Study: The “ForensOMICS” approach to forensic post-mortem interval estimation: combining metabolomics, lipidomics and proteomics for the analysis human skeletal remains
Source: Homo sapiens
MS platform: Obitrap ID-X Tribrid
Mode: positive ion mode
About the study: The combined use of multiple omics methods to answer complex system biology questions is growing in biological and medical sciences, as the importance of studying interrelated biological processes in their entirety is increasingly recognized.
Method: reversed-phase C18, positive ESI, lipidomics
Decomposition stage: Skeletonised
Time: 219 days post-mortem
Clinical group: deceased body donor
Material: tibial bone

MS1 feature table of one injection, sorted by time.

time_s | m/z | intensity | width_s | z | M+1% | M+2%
344 | 1081.8030 | 6.0e5 | 3 | - | - | -
344 | 598.4902 | 5.7e5 | 2 | - | - | -
344 | 544.4952 | 5.4e5 | 4 | 1 | 22 | -
344 | 865.5978 | 5.1e5 | 2 | - | - | -
344 | 946.1548 | 4.4e5 | 2 | - | - | -
344 | 642.5170 | 4.3e5 | 2 | - | - | -
344 | 864.6271 | 4.1e5 | 2 | - | - | -
344 | 902.6307 | 3.7e5 | 8 | - | - | -
344 | 818.6745 | 3.5e5 | 4 | - | - | -
344 | 749.5417 | 3.5e5 | 5 | - | - | -
344 | 804.5698 | 3.4e5 | 4 | - | - | -
344 | 598.4543 | 3.4e5 | 5 | 1 | 32 | -
344 | 619.4411 | 3.2e5 | 6 | - | - | -
344 | 550.5211 | 3.0e5 | 8 | - | - | -
344 | 484.3827 | 2.9e5 | 4 | - | - | -
344 | 805.5744 | 2.9e5 | 5 | - | - | -
344 | 564.0738 | 2.7e5 | 5 | - | - | -
344 | 1038.7802 | 2.7e5 | 3 | - | - | -
344 | 381.3170 | 2.7e5 | 5 | - | - | -
344 | 908.6528 | 2.7e5 | 2 | - | - | -
344 | 1146.7776 | 2.6e5 | 2 | - | - | -
344 | 881.1195 | 2.5e5 | 6 | - | - | -
344 | 674.0005 | 2.5e5 | 5 | 2 | 83 | -
344 | 681.1425 | 2.5e5 | 10 | - | - | -
344 | 745.5892 | 2.5e5 | 5 | - | - | -
344 | 806.5759 | 2.4e5 | 6 | - | - | -
344 | 542.4257 | 2.4e5 | 3 | - | - | -
344 | 487.5005 | 2.4e5 | 4 | - | - | -
344 | 748.5708 | 2.3e5 | 10 | - | - | -
344 | 627.7728 | 2.3e5 | 5 | - | - | -
344 | 966.6969 | 2.3e5 | 7 | - | - | -
344 | 624.9591 | 2.3e5 | 20 | - | - | -
344 | 441.3316 | 2.3e5 | 9 | - | - | -
344 | 789.6145 | 2.3e5 | 6 | - | - | -
344 | 740.0396 | 2.2e5 | 6 | - | - | -
344 | 752.5168 | 2.2e5 | 3 | - | - | -
344 | 888.6152 | 2.2e5 | 7 | - | - | -
344 | 783.5653 | 2.2e5 | 3 | - | - | -
344 | 718.0268 | 2.1e5 | 7 | 2 | 100 | -
344 | 762.5550 | 2.1e5 | 18 | - | - | -
344 | 461.3653 | 2.1e5 | 23 | - | - | -
344 | 954.1530 | 2.0e5 | 9 | - | - | -
344 | 484.4137 | 2.0e5 | 6 | - | - | -
344 | 494.4070 | 1.9e5 | 4 | - | - | -
344 | 552.4849 | 1.8e5 | 6 | - | - | -
344 | 631.4510 | 1.9e5 | 6 | - | - | -
345 | 419.3539 | 8.5e5 | 6 | 1 | 34 | -
345 | 378.3322 | 2.0e5 | 6 | - | - | -
346 | 708.4908 | 2.0e5 | 16 | - | - | -
346 | 642.1139 | 1.9e5 | 7 | - | - | -
346 | 653.5118 | 2.9e5 | 7 | - | - | -
347 | 489.3957 | 2.8e5 | 6 | 1 | 41 | -
347 | 654.5152 | 2.0e5 | 5 | - | - | -
348 | 597.5208 | 2.3e5 | 7 | - | - | -
349 | 608.0998 | 1.8e5 | 11 | - | - | -
350 | 688.4924 | 8.0e5 | 6 | - | - | -
350 | 690.5645 | 5.7e5 | 7 | - | - | -
350 | 882.6170 | 4.0e5 | 9 | 1 | 52 | -
350 | 607.4595 | 2.5e5 | 9 | - | - | -
350 | 695.4830 | 1.9e5 | 8 | - | - | -
351 | 463.3449 | 2.1e5 | 19 | - | - | -
354 | 1047.7119 | 4.2e5 | 6 | 1 | 75 | -
354 | 779.0507 | 2.2e5 | 19 | - | - | -
354 | 602.4757 | 2.2e5 | 11 | - | - | -
354 | 691.5681 | 2.1e5 | 5 | - | - | -
354 | 1073.7288 | 2.1e5 | 8 | - | - | -
354 | 1092.7696 | 2.0e5 | 6 | 1 | 59 | -
354 | 782.5714 | 3.4e5 | 6 | - | - | -
355 | 602.9459 | 2.4e5 | 3 | - | - | -
355 | 734.5233 | 1.0e6 | 10 | - | - | -
355 | 836.5907 | 9.9e5 | 10 | - | - | -
355 | 672.5585 | 9.5e5 | 7 | - | - | -
355 | 902.1289 | 8.1e5 | 5 | 2 | 59 | -
355 | 513.8904 | 6.7e5 | 46 | - | - | -
355 | 800.5627 | 6.3e5 | 11 | - | - | -
355 | 771.0534 | 6.2e5 | 14 | - | - | -
355 | 497.4260 | 6.0e5 | 3 | - | - | -
355 | 728.5901 | 5.8e5 | 14 | 1 | 47 | -
355 | 553.7265 | 5.7e5 | 10 | - | - | -
355 | 822.5751 | 5.1e5 | 5 | - | - | -
355 | 539.3856 | 5.1e5 | 7 | - | - | -
355 | 607.7654 | 5.1e5 | 11 | - | - | -
355 | 541.4519 | 5.1e5 | 6 | - | - | -
355 | 597.7526 | 4.8e5 | 9 | - | - | -
355 | 436.3650 | 4.8e5 | 21 | - | - | -
355 | 760.5806 | 4.6e5 | 11 | - | - | -
355 | 708.5434 | 4.6e5 | 6 | 1 | 42 | -
355 | 651.7913 | 4.5e5 | 2 | - | - | -
355 | 922.6693 | 4.2e5 | 12 | - | - | -
355 | 665.7983 | 4.1e5 | 8 | - | - | -
355 | 491.8776 | 4.0e5 | 28 | - | - | -
355 | 511.4415 | 4.0e5 | 5 | - | - | -
355 | 887.6119 | 3.8e5 | 10 | 1 | 49 | -
355 | 859.1054 | 3.8e5 | 9 | - | - | -
355 | 1038.7825 | 3.5e5 | 6 | - | - | -
355 | 646.9723 | 3.5e5 | 4 | - | - | -
355 | 783.5696 | 3.4e5 | 5 | 2 | 54 | -
355 | 612.4699 | 3.4e5 | 6 | - | - | -
355 | 674.0005 | 3.2e5 | 7 | - | - | -
355 | 519.7130 | 3.1e5 | 6 | - | - | -
